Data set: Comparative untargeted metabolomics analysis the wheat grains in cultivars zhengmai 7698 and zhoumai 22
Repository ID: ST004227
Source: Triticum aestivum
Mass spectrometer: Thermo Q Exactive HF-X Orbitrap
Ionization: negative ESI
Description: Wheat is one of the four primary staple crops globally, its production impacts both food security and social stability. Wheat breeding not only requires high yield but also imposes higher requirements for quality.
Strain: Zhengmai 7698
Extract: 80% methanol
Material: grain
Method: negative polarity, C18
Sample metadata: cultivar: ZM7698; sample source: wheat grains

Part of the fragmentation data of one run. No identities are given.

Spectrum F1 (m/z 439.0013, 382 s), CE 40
|mass/charge|rel_int|
|-----|-----|
|68.9952|18|
|92.9953|13|
|178.9936|14|
|214.1637|100|
|226.9947|12|
|228.9912|14|
|240.9918|13|
|252.9900|12|
|264.9936|28|
|266.9905|22|
|271.0025|16|
|290.9925|21|
|300.9857|28|
|302.9915|18|
|330.9863|19|
|334.9990|12|
|338.9943|43|
|358.9897|41|
|371.2426|31|
|378.9922|52|
|399.0032|55|
|419.0096|61|

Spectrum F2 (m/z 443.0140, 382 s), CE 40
|mass/charge|rel_int|
|-----|-----|
|97.0655|14|
|102.9557|33|
|112.9845|55|
|214.1250|13|
|214.1614|33|
|238.9348|18|
|250.9965|16|
|276.9923|13|
|290.9878|12|
|300.9987|12|
|307.1944|16|
|314.9940|29|
|329.1755|15|
|334.9954|12|
|342.9901|24|
|354.9868|13|
|362.9962|25|
|375.1778|51|
|383.0017|46|
|402.9987|35|
|423.0015|51|
|443.0094|100|

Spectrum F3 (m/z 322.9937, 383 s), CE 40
|mass/charge|rel_int|
|-----|-----|
|92.9947|10|
|116.9945|15|
|154.9938|9|
|166.9942|12|
|178.9917|11|
|214.9922|27|
|216.9890|64|
|228.9887|9|
|232.9867|9|
|234.9990|23|
|236.9947|10|
|242.9862|19|
|252.9932|13|
|254.9904|29|
|256.9883|9|
|262.9932|42|
|266.9910|8|
|274.9993|9|
|282.9856|53|
|283.0089|33|
|302.9928|100|
|305.1811|8|

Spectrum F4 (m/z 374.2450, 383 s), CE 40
|mass/charge|rel_int|
|-----|-----|
|101.0605|1|
|232.1088|5|
|289.1801|1|
|290.1876|2|
|300.9883|1|
|316.1666|1|
|358.2150|1|
|374.2449|100|

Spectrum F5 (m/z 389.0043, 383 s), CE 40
|mass/charge|rel_int|
|-----|-----|
|92.9954|11|
|116.9958|8|
|204.9905|7|
|214.9947|12|
|216.9919|13|
|238.9964|8|
|240.9920|9|
|252.9873|23|
|264.9934|16|
|272.9982|11|
|280.9884|24|
|288.9942|27|
|290.9910|9|
|300.9950|19|
|302.9912|10|
|308.9961|32|
|320.9979|14|
|328.9915|61|
|340.9895|11|
|348.9986|59|
|369.0024|51|
|389.0024|100|

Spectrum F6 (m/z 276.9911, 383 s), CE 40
|mass/charge|rel_int|
|-----|-----|
|68.9945|6|
|92.9952|4|
|111.0051|15|
|116.9945|5|
|136.9843|6|
|140.9947|10|
|161.0027|4|
|178.9935|4|
|188.9981|8|
|190.9919|11|
|192.9908|8|
|206.9877|16|
|209.0045|10|
|216.9922|18|
|217.0107|5|
|226.9953|5|
|228.9885|33|
|236.9947|18|
|248.9958|5|
|256.9874|44|
|257.0160|5|
|276.9942|100|

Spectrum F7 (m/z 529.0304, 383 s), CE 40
|mass/charge|rel_int|
|-----|-----|
|112.9851|48|
|122.9672|29|
|146.9886|34|
|213.7494|23|
|276.9907|54|
|285.0168|25|
|296.9996|33|
|300.9908|72|
|305.0223|41|
|324.9933|51|
|345.0005|64|
|345.0408|39|
|365.0041|40|
|385.0132|92|
|405.0160|35|
|428.9992|28|
|469.0069|43|
|489.0204|42|
|509.0128|100|

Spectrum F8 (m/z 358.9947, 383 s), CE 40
|mass/charge|rel_int|
|-----|-----|
|57.0334|24|
|85.0647|26|
|95.0490|36|
|198.1568|21|
|209.1290|81|
|213.1857|19|
|214.1888|24|
|221.1292|32|
|230.9868|18|
|240.9926|16|
|245.1909|24|
|250.9918|34|
|252.9887|20|
|254.9850|47|
|268.9890|15|
|271.0004|23|
|278.9910|23|
|290.9908|78|
|298.9996|37|
|314.2783|100|
|318.9875|76|
|338.9950|75|

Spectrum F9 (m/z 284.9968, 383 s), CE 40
|mass/charge|rel_int|
|-----|-----|
|59.0126|8|
|116.9957|6|
|128.9961|5|
|148.9575|7|
|154.9931|5|
|166.9932|5|
|176.9975|6|
|178.9919|42|
|194.9870|7|
|197.0039|11|
|199.0007|6|
|214.9933|8|
|216.9887|68|
|224.9963|15|
|228.9923|5|
|236.9984|7|
|244.9821|72|
|245.0107|9|
|256.9880|7|
|264.9881|100|
|268.9463|7|
|284.9968|98|

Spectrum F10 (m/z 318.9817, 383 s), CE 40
|mass/charge|rel_int|
|-----|-----|
|92.9945|12|
|112.9843|14|
|116.9945|33|
|118.9913|26|
|154.9917|13|
|166.9916|13|
|168.9886|27|
|182.9873|18|
|202.9930|18|
|204.9887|30|
|207.1021|14|
|215.2070|15|
|230.9896|13|
|232.9833|30|
|238.9920|31|
|250.9920|28|
|254.9860|16|
|259.0012|37|
|270.9850|15|
|278.9904|100|
|290.9854|31|
|298.9928|83|

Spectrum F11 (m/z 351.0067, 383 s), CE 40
|mass/charge|rel_int|
|-----|-----|
|178.9917|18|
|193.0836|36|
|213.9117|27|
|213.9382|20|
|214.9929|23|
|216.9891|32|
|233.1155|67|
|240.9887|24|
|244.9827|21|
|250.9919|18|
|251.1267|26|
|262.9969|21|
|264.9887|23|
|265.0508|18|
|266.9900|18|
|270.9999|24|
|290.9912|100|
|302.9913|41|
|305.0711|23|
|310.9922|68|
|330.9967|74|
|336.0634|39|

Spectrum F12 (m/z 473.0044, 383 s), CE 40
|mass/charge|rel_int|
|-----|-----|
|92.9956|12|
|216.9910|11|
|240.9921|21|
|278.9901|18|
|300.9990|42|
|314.9922|14|
|324.9949|22|
|326.9892|11|
|328.9888|70|
|333.0006|15|
|344.9976|11|
|348.9963|42|
|352.9948|14|
|364.9912|16|
|366.9968|11|
|368.9999|24|
|372.9953|18|
|392.9947|31|
|412.9996|24|
|433.0042|38|
|453.0089|42|
|473.0021|100|

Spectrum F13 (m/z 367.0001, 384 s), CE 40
|mass/charge|rel_int|
|-----|-----|
|116.9958|9|
|202.9943|9|
|215.8161|14|
|215.8430|11|
|216.9877|12|
|223.0011|9|
|238.9916|13|
|240.9885|29|
|258.9983|12|
|266.9915|15|
|276.9886|12|
|278.9911|19|
|286.9991|17|
|298.9969|8|
|306.9877|40|
|307.0609|15|
|308.0684|17|
|318.9872|9|
|326.9941|63|
|347.0011|51|
|352.0646|8|
|366.9950|100|

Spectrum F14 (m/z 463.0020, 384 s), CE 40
|mass/charge|rel_int|
|-----|-----|
|102.9486|46|
|112.9854|53|
|146.9392|60|
|152.9965|40|
|190.9284|33|
|213.9600|52|
|214.0021|100|
|214.0382|30|
|235.0020|31|
|252.9914|29|
|279.0077|32|
|290.9900|52|
|318.9845|38|
|326.9894|35|
|342.9856|33|
|358.9977|31|
|362.9957|63|
|382.9991|58|
|395.2104|38|
|402.9930|78|
|423.0091|55|
|443.0046|95|

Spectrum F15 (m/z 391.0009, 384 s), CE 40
|mass/charge|rel_int|
|-----|-----|
|92.9956|7|
|214.9953|7|
|215.8710|24|
|216.9889|19|
|242.9906|11|
|262.9915|12|
|264.9876|14|
|266.9856|43|
|283.0029|10|
|286.9911|24|
|290.9933|10|
|302.9913|35|
|307.0010|9|
|310.9935|14|
|322.9984|11|
|323.1910|7|
|330.9888|28|
|331.2490|13|
|345.1371|24|
|350.9945|42|
|371.0006|48|
|391.0037|100|

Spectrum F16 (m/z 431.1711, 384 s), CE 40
|mass/charge|rel_int|
|-----|-----|
|158.9781|25|
|202.9951|21|
|223.0016|22|
|226.9942|28|
|240.9928|23|
|247.0008|37|
|264.9908|23|
|267.0096|30|
|274.9954|24|
|278.9867|22|
|283.0010|33|
|290.9917|24|
|300.9991|38|
|302.9900|29|
|306.9839|25|
|322.9988|23|
|330.9904|46|
|350.9953|79|
|370.9899|84|
|390.9963|100|
|411.0025|100|
|431.1678|62|

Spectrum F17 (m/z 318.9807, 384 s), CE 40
|mass/charge|rel_int|
|-----|-----|
|116.9947|38|
|118.9915|54|
|154.9919|19|
|168.9886|78|
|182.9874|18|
|190.9927|15|
|202.9924|30|
|204.9889|34|
|207.1022|25|
|210.9995|15|
|217.1235|13|
|218.9869|15|
|230.9900|15|
|232.9838|39|
|238.9924|33|
|250.9930|30|
|254.9847|17|
|259.0017|34|
|278.9911|100|
|279.0223|17|
|290.9857|33|
|298.9931|80|

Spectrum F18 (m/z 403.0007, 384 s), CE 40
|mass/charge|rel_int|
|-----|-----|
|92.9955|13|
|226.9950|13|
|228.9918|12|
|238.9969|12|
|247.0030|12|
|266.9906|15|
|274.9973|16|
|276.9944|16|
|278.9907|26|
|283.0031|12|
|291.0592|13|
|298.9976|17|
|302.9930|26|
|314.9927|43|
|316.9891|16|
|322.9999|33|
|335.0008|19|
|335.0512|18|
|342.9907|43|
|363.0004|48|
|383.0016|53|
|402.9993|100|

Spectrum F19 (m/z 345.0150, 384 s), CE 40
|mass/charge|rel_int|
|-----|-----|
|116.9960|10|
|188.9980|10|
|190.9919|17|
|197.0040|10|
|214.9947|12|
|216.9918|11|
|218.9894|14|
|228.9882|35|
|238.9959|11|
|240.9922|20|
|245.0054|15|
|256.9876|32|
|264.9874|100|
|266.9905|12|
|276.9877|38|
|278.9848|34|
|284.9984|79|
|296.9952|18|
|304.9949|68|
|316.9889|18|
|325.0009|85|
|345.0149|100|

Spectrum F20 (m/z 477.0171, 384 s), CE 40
|mass/charge|rel_int|
|-----|-----|
|229.0862|24|
|247.0001|13|
|264.9926|36|
|273.0785|34|
|288.9954|14|
|292.9873|18|
|300.9911|32|
|308.9980|12|
|312.9944|26|
|326.9909|13|
|330.9853|17|
|333.0023|23|
|341.0608|60|
|353.0041|16|
|357.0001|17|
|373.0089|13|
|376.9930|41|
|396.9962|36|
|416.9921|40|
|437.0057|37|
|456.9970|50|
|477.0138|100|

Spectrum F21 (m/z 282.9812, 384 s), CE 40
|mass/charge|rel_int|
|-----|-----|
|92.9946|11|
|116.9946|20|
|128.9965|8|
|164.9974|6|
|166.9920|32|
|176.9978|9|
|178.9926|13|
|194.9893|21|
|195.0081|6|
|199.0008|9|
|202.9923|15|
|204.9919|6|
|214.9921|42|
|216.9890|100|
|222.9828|8|
|223.0011|26|
|234.9988|29|
|242.9909|33|
|243.0146|16|
|254.9898|33|
|262.9982|50|
|263.0223|9|

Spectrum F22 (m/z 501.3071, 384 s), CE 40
|mass/charge|rel_int|
|-----|-----|
|57.0334|100|
|59.0126|32|
|81.0340|4|
|99.0440|72|
|101.0232|34|
|213.1868|6|
|219.1030|12|
|276.9910|10|
|279.2332|5|
|290.9878|9|
|296.9954|11|
|300.9900|5|
|317.0030|11|
|337.0097|11|
|357.0164|6|
|357.2646|23|
|400.9955|4|
|420.9909|4|
|440.9957|6|
|461.0054|4|
|481.0067|8|
|501.3080|78|

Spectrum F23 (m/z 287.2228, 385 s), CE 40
|mass/charge|rel_int|
|-----|-----|
|113.0961|1|
|116.9947|2|
|127.1114|1|
|140.9947|1|
|154.9916|1|
|170.9890|1|
|178.9923|2|
|190.9917|2|
|199.0017|1|
|206.9874|2|
|216.9887|4|
|218.9860|2|
|220.9870|1|
|226.9921|6|
|238.9925|2|
|241.2169|1|
|246.9995|6|
|266.9909|19|
|267.0179|1|
|269.2122|3|
|285.2062|1|
|287.2226|100|

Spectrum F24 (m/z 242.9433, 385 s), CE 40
|mass/charge|rel_int|
|-----|-----|
|92.9946|4|
|118.9652|13|
|128.9948|3|
|146.9603|72|
|166.9920|4|
|174.9554|100|
|175.1122|5|
|194.9872|7|
|202.9913|14|
|203.0116|3|
|222.9791|5|
|223.0012|12|

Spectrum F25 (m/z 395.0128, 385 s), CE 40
|mass/charge|rel_int|
|-----|-----|
|102.9477|47|
|146.9377|58|
|190.9279|66|
|190.9941|22|
|193.0838|28|
|213.8357|26|
|213.8619|62|
|240.9887|45|
|266.9914|22|
|268.9878|32|
|286.9988|22|
|288.9941|21|
|295.0007|26|
|300.9942|25|
|306.9873|23|
|314.9924|95|
|326.9924|33|
|327.2180|80|
|334.9909|88|
|349.1996|53|
|354.9956|77|
|375.0016|100|

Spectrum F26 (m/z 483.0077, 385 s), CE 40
|mass/charge|rel_int|
|-----|-----|
|213.8051|20|
|213.8450|75|
|213.8796|25|
|238.9953|24|
|240.9917|20|
|259.0023|38|
|279.0084|47|
|290.9901|48|
|299.0140|39|
|300.9953|39|
|318.9854|42|
|319.0218|39|
|338.9915|47|
|339.0316|22|
|358.9944|25|
|379.0008|26|
|383.0015|22|
|402.9991|20|
|423.0005|42|
|443.0124|38|
|462.9981|33|
|483.0126|100|

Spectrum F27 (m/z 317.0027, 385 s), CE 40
|mass/charge|rel_int|
|-----|-----|
|112.9844|100|
|180.9724|12|
|228.9886|6|
|248.9638|3|
|248.9992|3|
|256.9878|7|
|266.9854|5|
|276.9944|8|
|296.9959|10|

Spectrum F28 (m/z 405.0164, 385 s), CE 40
|mass/charge|rel_int|
|-----|-----|
|190.9942|17|
|204.9916|17|
|214.2538|96|
|228.9903|14|
|240.9887|88|
|254.9900|27|
|257.0070|17|
|260.9947|50|
|266.9902|19|
|268.9857|15|
|276.9938|52|
|278.9906|34|
|281.0043|58|
|296.9950|38|
|300.9816|14|
|301.0143|26|
|304.9899|36|
|316.9908|20|
|324.9891|70|
|344.9926|59|
|364.9951|100|
|385.0015|87|

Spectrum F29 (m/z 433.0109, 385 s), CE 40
|mass/charge|rel_int|
|-----|-----|
|92.9953|8|
|240.9876|15|
|264.9932|10|
|268.9447|15|
|268.9880|15|
|276.9923|8|
|284.9727|46|
|288.9893|17|
|301.0010|16|
|302.9914|11|
|304.9898|10|
|306.9867|10|
|308.9965|17|
|324.9955|12|
|326.9934|9|
|329.0023|10|
|332.9991|12|
|352.9918|33|
|372.9969|28|
|392.9988|29|
|412.9981|37|
|433.0060|100|

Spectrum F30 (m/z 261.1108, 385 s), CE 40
|mass/charge|rel_int|
|-----|-----|
|116.9948|6|
|147.1192|4|
|154.9913|6|
|166.9919|7|
|173.0016|6|
|190.9949|4|
|193.0858|11|
|193.1255|5|
|194.9868|6|
|200.9966|14|
|204.9887|6|
|213.0170|5|
|215.1050|17|
|215.9869|8|
|217.1208|28|
|220.9851|4|
|221.0060|20|
|232.9829|7|
|240.9927|50|
|241.0123|17|
|249.1113|10|
|261.1114|100|

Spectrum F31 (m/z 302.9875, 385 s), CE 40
|mass/charge|rel_int|
|-----|-----|
|92.9945|12|
|116.9946|13|
|154.9919|9|
|166.9936|17|
|176.9972|5|
|178.9916|11|
|202.9948|6|
|214.9923|25|
|215.0547|21|
|216.9891|74|
|223.0004|10|
|232.9862|6|
|234.9998|22|
|236.9989|6|
|242.9900|13|
|243.0118|6|
|252.9930|6|
|254.9896|29|
|262.9922|42|
|282.9859|100|
|283.0104|21|
|300.9823|6|

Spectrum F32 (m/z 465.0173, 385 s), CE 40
|mass/charge|rel_int|
|-----|-----|
|112.9858|29|
|152.9968|14|
|252.9877|29|
|261.1148|28|
|272.9988|22|
|280.9871|16|
|300.9981|40|
|316.9881|14|
|318.9865|14|
|321.0020|26|
|329.1042|16|
|329.2392|22|
|341.0053|22|
|351.2206|26|
|361.0095|15|
|364.9932|27|
|384.9939|17|
|397.2210|29|
|405.0016|28|
|424.9944|35|
|445.0120|41|
|465.0109|100|

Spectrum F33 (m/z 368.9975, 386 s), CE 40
|mass/charge|rel_int|
|-----|-----|
|92.9953|7|
|164.9266|16|
|170.9884|7|
|214.9949|9|
|216.9888|14|
|238.9959|8|
|240.9879|19|
|244.9870|8|
|252.9885|22|
|264.9879|12|
|268.9875|12|
|278.9900|10|
|280.9879|18|
|284.9996|8|
|288.9942|34|
|300.9956|23|
|308.9957|32|
|320.9978|7|
|328.9905|76|
|340.9901|7|
|348.9977|68|
|368.9923|100|

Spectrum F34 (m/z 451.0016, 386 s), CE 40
|mass/charge|rel_int|
|-----|-----|
|110.9756|32|
|214.1165|37|
|214.1421|100|
|226.9955|24|
|240.9924|26|
|247.0013|34|
|278.9906|35|
|287.0142|21|
|300.9745|23|
|306.9844|46|
|307.0219|31|
|314.9917|26|
|326.9905|30|
|327.0299|20|
|342.9887|24|
|346.9975|30|
|350.9955|38|
|362.9907|21|
|370.9979|38|
|390.9944|55|
|411.0004|47|
|431.0067|72|

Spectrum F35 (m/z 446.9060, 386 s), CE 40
|mass/charge|rel_int|
|-----|-----|
|146.9600|48|
|174.9551|100|
|214.0926|5|
|214.1299|13|
|214.9944|5|
|235.0024|6|
|242.9431|47|
|243.1034|8|
|252.9921|6|
|283.0027|6|
|290.9883|5|
|298.9902|10|
|310.9352|8|
|311.0906|4|
|318.9851|4|
|326.9938|7|
|338.9926|8|
|346.9926|6|
|366.9908|8|
|386.9995|9|
|406.9996|10|
|427.0045|11|

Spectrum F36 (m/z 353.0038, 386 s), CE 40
|mass/charge|rel_int|
|-----|-----|
|96.9600|16|
|116.9960|15|
|148.9562|31|
|178.9943|20|
|215.0348|58|
|216.9469|16|
|216.9888|50|
|224.9998|15|
|226.9961|19|
|228.9889|36|
|248.9991|22|
|252.9933|16|
|264.9935|78|
|266.9858|95|
|273.0011|19|
|284.9987|39|
|285.2069|27|
|292.9906|68|
|300.9963|20|
|304.9910|22|
|312.9970|100|
|332.9949|94|

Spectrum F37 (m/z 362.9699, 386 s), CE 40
|mass/charge|rel_int|
|-----|-----|
|118.9915|30|
|130.9822|14|
|158.9776|34|
|168.9886|65|
|170.9866|18|
|190.9927|17|
|214.9947|11|
|215.8062|18|
|226.9682|15|
|228.9897|19|
|246.9978|11|
|252.9878|12|
|256.9832|22|
|262.9919|14|
|266.9850|15|
|274.9921|12|
|283.0009|22|
|302.9912|89|
|314.9923|14|
|318.9796|100|
|322.9918|82|
|342.9918|66|

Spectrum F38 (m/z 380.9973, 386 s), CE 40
|mass/charge|rel_int|
|-----|-----|
|92.9955|6|
|178.9941|7|
|213.8625|35|
|214.9942|6|
|216.9920|8|
|228.9885|11|
|252.9879|23|
|264.9890|20|
|266.9898|9|
|272.9944|14|
|276.9930|6|
|280.9883|12|
|290.9852|23|
|292.9899|10|
|294.9843|6|
|296.9999|5|
|300.9957|28|
|312.9971|11|
|320.9956|38|
|340.9919|67|
|360.9984|44|
|381.0027|100|

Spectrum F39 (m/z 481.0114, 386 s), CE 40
|mass/charge|rel_int|
|-----|-----|
|152.9968|16|
|240.9925|16|
|252.9899|14|
|276.9908|23|
|284.9962|14|
|290.9873|16|
|296.9976|21|
|300.9987|45|
|314.9892|15|
|317.0042|31|
|337.0123|17|
|352.9882|20|
|357.0201|17|
|360.9933|16|
|376.9932|16|
|380.9910|33|
|400.9933|32|
|413.1899|17|
|421.0012|48|
|441.0035|41|
|461.0123|57|
|481.0160|100|

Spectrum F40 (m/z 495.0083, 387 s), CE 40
|mass/charge|rel_int|
|-----|-----|
|92.9955|13|
|112.9846|43|
|189.1420|10|
|213.7711|65|
|213.8068|17|
|214.9945|13|
|222.9630|14|
|252.9903|14|
|271.0014|13|
|290.9521|22|
|301.0015|18|
|302.9888|26|
|326.9926|12|
|350.9908|24|
|366.9881|13|
|414.9959|31|
|426.2617|11|
|426.9858|12|
|435.0034|21|
|455.0059|36|
|475.0119|36|
|495.0041|100|

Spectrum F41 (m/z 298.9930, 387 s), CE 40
|mass/charge|rel_int|
|-----|-----|
|92.9944|11|
|116.9947|20|
|146.9864|31|
|154.9917|23|
|182.9869|12|
|190.9920|16|
|192.9893|9|
|202.9929|9|
|204.9892|18|
|211.0006|13|
|213.9393|9|
|213.9655|18|
|218.9867|15|
|228.9872|10|
|230.9890|11|
|232.9837|25|
|238.9922|34|
|250.9931|16|
|259.0016|31|
|278.9904|90|
|282.9949|20|
|298.9945|100|

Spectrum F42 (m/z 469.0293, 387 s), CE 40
|mass/charge|rel_int|
|-----|-----|
|108.9906|22|
|112.9853|28|
|146.9878|23|
|204.9912|25|
|264.9883|100|
|266.9877|26|
|278.9887|33|
|284.9946|81|
|300.9917|48|
|302.9872|25|
|305.0030|75|
|314.9896|26|
|325.0094|73|
|340.9879|24|
|345.0185|38|
|360.9957|22|
|368.9966|42|
|388.9967|54|
|400.9897|22|
|408.9979|50|
|429.0030|49|
|449.0005|91|

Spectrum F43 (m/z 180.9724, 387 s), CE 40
|mass/charge|rel_int|
|-----|-----|
|59.0126|4|
|68.9945|5|
|71.0127|4|
|89.0233|4|
|101.0232|5|
|112.9845|100|
|132.9895|3|
|160.9850|4|
|161.0018|6|

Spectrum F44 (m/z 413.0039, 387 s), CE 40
|mass/charge|rel_int|
|-----|-----|
|213.9271|25|
|213.9538|28|
|228.9913|10|
|240.9921|12|
|256.9860|8|
|264.9890|17|
|276.9946|10|
|278.9904|13|
|288.9932|9|
|292.9895|13|
|300.9872|15|
|302.9921|10|
|304.9874|8|
|306.9798|16|
|308.9999|8|
|312.9963|15|
|324.9957|12|
|332.9954|30|
|352.9917|55|
|372.9977|43|
|393.0000|46|
|413.0058|100|

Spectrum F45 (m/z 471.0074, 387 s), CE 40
|mass/charge|rel_int|
|-----|-----|
|68.9949|24|
|112.9851|21|
|116.9964|19|
|128.9962|19|
|204.9910|23|
|214.7496|100|
|226.9933|25|
|276.9921|30|
|278.9876|25|
|288.9952|20|
|301.0018|54|
|302.9868|26|
|304.9878|19|
|326.9902|26|
|342.9879|35|
|350.9921|38|
|364.9919|29|
|370.9939|45|
|390.9928|77|
|410.9975|52|
|431.0054|88|
|451.0026|89|

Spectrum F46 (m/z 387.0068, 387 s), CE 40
|mass/charge|rel_int|
|-----|-----|
|112.9842|28|
|214.2702|75|
|216.9918|22|
|223.0013|21|
|238.9922|27|
|240.9886|41|
|243.0075|19|
|250.9970|18|
|251.1260|32|
|252.9924|19|
|276.9919|15|
|278.9886|20|
|282.9850|16|
|286.9977|20|
|290.9846|29|
|306.9871|42|
|316.9888|22|
|318.9868|31|
|326.9930|91|
|338.9911|15|
|346.9892|79|
|366.9938|100|

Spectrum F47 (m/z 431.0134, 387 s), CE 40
|mass/charge|rel_int|
|-----|-----|
|86.9861|14|
|158.9797|14|
|216.1272|28|
|226.9936|8|
|228.9921|11|
|240.9910|8|
|247.0026|14|
|252.9910|9|
|264.9939|12|
|274.9975|10|
|278.9917|13|
|283.0008|15|
|302.9922|18|
|310.9990|12|
|314.9905|10|
|330.9901|19|
|342.9886|10|
|350.9959|36|
|370.9996|29|
|390.9964|34|
|411.0020|39|
|431.0071|100|

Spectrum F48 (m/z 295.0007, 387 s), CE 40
|mass/charge|rel_int|
|-----|-----|
|130.9826|56|
|140.9946|29|
|158.9774|99|
|178.9921|68|
|206.9869|40|
|210.9981|25|
|214.9942|38|
|216.9887|28|
|226.9679|20|
|226.9951|64|
|228.9887|75|
|234.9821|20|
|235.0032|50|
|244.9823|26|
|246.9993|45|
|249.1494|18|
|254.9890|59|
|255.0139|58|
|266.9854|100|
|274.9973|79|
|275.0246|30|
|279.9815|17|

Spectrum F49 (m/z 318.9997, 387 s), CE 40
|mass/charge|rel_int|
|-----|-----|
|92.9952|4|
|112.9848|5|
|116.9946|12|
|118.9914|46|
|154.9915|12|
|168.9886|100|
|182.9876|8|
|190.9941|4|
|202.9924|8|
|204.9887|8|
|207.1044|4|
|230.9892|4|
|232.9834|9|
|238.9920|8|
|250.9919|8|
|251.1263|12|
|252.9930|4|
|254.9892|5|
|259.0000|10|
|278.9906|32|
|290.9852|8|
|298.9938|21|

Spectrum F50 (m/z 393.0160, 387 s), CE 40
|mass/charge|rel_int|
|-----|-----|
|68.9951|15|
|92.9952|14|
|112.9843|24|
|118.9926|15|
|144.9927|23|
|216.9920|21|
|226.9951|14|
|240.9912|14|
|264.9875|53|
|266.9908|28|
|276.9935|22|
|284.9995|20|
|292.9886|52|
|302.9840|27|
|304.9907|19|
|306.9867|26|
|312.9962|53|
|324.9970|18|
|325.2025|27|
|332.9958|67|
|352.9933|100|
|372.9999|86|

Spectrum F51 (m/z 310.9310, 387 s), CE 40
|mass/charge|rel_int|
|-----|-----|
|57.0338|3|
|85.0653|3|
|118.9651|8|
|125.0973|3|
|146.9603|55|
|174.9554|100|
|197.1542|8|
|202.9919|7|
|204.9897|5|
|213.1854|13|
|216.9892|4|
|222.9989|6|
|230.9861|4|
|240.9886|6|
|242.9439|8|
|243.1003|13|
|244.9873|4|
|250.9930|15|
|262.9970|3|
|271.0016|12|
|290.9910|27|
|292.1999|7|

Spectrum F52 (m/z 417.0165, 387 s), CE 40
|mass/charge|rel_int|
|-----|-----|
|92.9954|21|
|178.9936|21|
|200.9987|15|
|216.9911|15|
|228.9904|16|
|240.9880|39|
|252.9881|42|
|264.9935|26|
|266.9906|27|
|268.9843|15|
|272.9961|36|
|288.9941|42|
|290.9850|72|
|301.0049|31|
|308.9989|27|
|316.9918|40|
|326.9915|27|
|328.9906|31|
|336.9897|63|
|356.9915|82|
|376.9971|87|
|397.0013|100|

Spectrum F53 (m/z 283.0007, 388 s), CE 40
|mass/charge|rel_int|
|-----|-----|
|68.9952|9|
|92.9947|14|
|116.9946|21|
|128.9965|9|
|132.9906|6|
|156.9908|6|
|166.9940|31|
|176.9975|9|
|178.9930|15|
|194.9872|25|
|202.9949|18|
|214.9925|46|
|216.9888|100|
|222.9835|14|
|223.0026|21|
|232.9856|6|
|234.9998|30|
|242.9909|34|
|243.0144|17|
|254.9848|32|
|262.9983|52|
|263.0220|10|

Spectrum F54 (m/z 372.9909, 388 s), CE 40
|mass/charge|rel_int|
|-----|-----|
|135.0822|22|
|146.9622|22|
|154.9934|18|
|174.9560|31|
|208.9791|22|
|216.9889|33|
|217.0771|28|
|225.0094|26|
|228.9889|41|
|248.9950|31|
|264.9934|69|
|266.9856|57|
|269.0067|19|
|284.9957|28|
|292.9896|59|
|304.9195|21|
|305.1754|25|
|312.9965|76|
|327.1583|32|
|332.9976|80|
|352.9951|100|
|357.0141|64|

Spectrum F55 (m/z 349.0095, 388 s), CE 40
|mass/charge|rel_int|
|-----|-----|
|92.9949|7|
|116.9955|8|
|178.9937|7|
|202.9939|11|
|204.9903|7|
|215.2025|12|
|215.2430|9|
|216.9916|10|
|238.9961|8|
|240.9881|43|
|248.9995|9|
|252.9888|20|
|260.9984|9|
|264.9935|9|
|268.9879|37|
|278.9900|13|
|280.9883|17|
|282.9818|7|
|288.9942|63|
|300.9937|23|
|308.9955|55|
|328.9910|100|

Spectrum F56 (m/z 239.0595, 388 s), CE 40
|mass/charge|rel_int|
|-----|-----|
|74.9896|5|
|91.0209|6|
|102.9557|9|
|177.1278|3|
|190.9922|7|
|195.1385|100|
|218.9861|8|
|223.0280|91|

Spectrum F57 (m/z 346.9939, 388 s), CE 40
|mass/charge|rel_int|
|-----|-----|
|68.9952|7|
|116.9960|12|
|178.9940|7|
|190.9947|12|
|218.9900|10|
|223.0011|11|
|228.9916|8|
|238.9918|22|
|240.9888|49|
|247.0026|9|
|250.9955|7|
|256.9872|11|
|259.0000|19|
|266.9920|13|
|276.9930|9|
|278.9910|48|
|287.0000|24|
|290.9889|7|
|298.9990|12|
|300.9920|12|
|306.9878|100|
|326.9946|92|

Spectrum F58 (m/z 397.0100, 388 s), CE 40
|mass/charge|rel_int|
|-----|-----|
|79.9567|16|
|112.9853|16|
|139.1133|21|
|171.1016|29|
|193.0840|38|
|217.1235|17|
|233.1187|19|
|240.9883|37|
|261.1111|100|
|268.9879|31|
|288.9940|39|
|290.9851|56|
|301.0020|17|
|308.9984|20|
|316.9923|37|
|328.9908|25|
|329.0985|37|
|329.2333|92|
|336.9992|42|
|351.2151|56|
|356.9890|61|
|376.9955|71|

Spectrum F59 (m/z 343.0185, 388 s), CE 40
|mass/charge|rel_int|
|-----|-----|
|92.9953|9|
|166.9943|7|
|190.9946|8|
|214.9916|23|
|216.9889|33|
|217.1360|21|
|226.9933|12|
|228.9891|13|
|234.9991|26|
|242.9856|14|
|252.9874|13|
|254.9886|10|
|255.0104|9|
|256.9831|17|
|262.9927|31|
|266.9904|12|
|274.9979|15|
|282.9875|16|
|283.0078|35|
|302.9915|100|
|314.9907|10|
|322.9978|88|

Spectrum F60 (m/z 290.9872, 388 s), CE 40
|mass/charge|rel_int|
|-----|-----|
|92.9954|5|
|108.9908|4|
|112.9844|6|
|154.9916|13|
|162.9999|4|
|166.9936|5|
|187.0003|4|
|202.9923|18|
|204.9890|27|
|213.9774|19|
|214.9948|4|
|220.9858|3|
|223.0014|16|
|223.0302|6|
|223.1336|12|
|230.9857|12|
|240.9890|13|
|242.9894|5|
|250.9935|29|
|270.9825|11|
|271.0070|21|
|290.9915|100|

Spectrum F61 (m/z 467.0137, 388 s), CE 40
|mass/charge|rel_int|
|-----|-----|
|213.9167|25|
|213.9534|100|
|213.9924|49|
|214.9943|30|
|252.9913|36|
|264.9927|24|
|272.9986|30|
|283.0040|28|
|290.9906|45|
|298.9973|24|
|302.9915|65|
|322.9985|74|
|326.9935|28|
|338.9998|25|
|340.9919|27|
|342.9951|26|
|363.0061|31|
|366.9992|50|
|386.9949|51|
|406.9993|77|
|427.0020|73|
|447.0065|87|

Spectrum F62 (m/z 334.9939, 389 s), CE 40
|mass/charge|rel_int|
|-----|-----|
|108.9895|24|
|116.9959|10|
|132.9913|10|
|154.9916|16|
|170.9875|15|
|178.9919|17|
|198.9839|14|
|216.9888|24|
|218.9870|31|
|226.9916|20|
|228.9886|44|
|244.9832|21|
|247.0001|18|
|248.9991|11|
|254.9913|13|
|264.9893|14|
|266.9907|70|
|274.9984|34|
|286.9996|11|
|294.9866|80|
|301.0092|10|
|314.9938|100|

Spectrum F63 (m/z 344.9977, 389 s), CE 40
|mass/charge|rel_int|
|-----|-----|
|92.9955|13|
|140.9959|13|
|190.9918|23|
|214.9951|12|
|218.9891|14|
|228.9884|34|
|238.9941|19|
|240.9929|18|
|245.0044|11|
|256.9877|41|
|260.9998|12|
|264.9933|84|
|266.9906|15|
|276.9882|46|
|278.9903|26|
|284.9974|67|
|296.9968|21|
|301.0043|13|
|305.0047|82|
|316.9826|22|
|324.9992|92|
|344.9958|100|
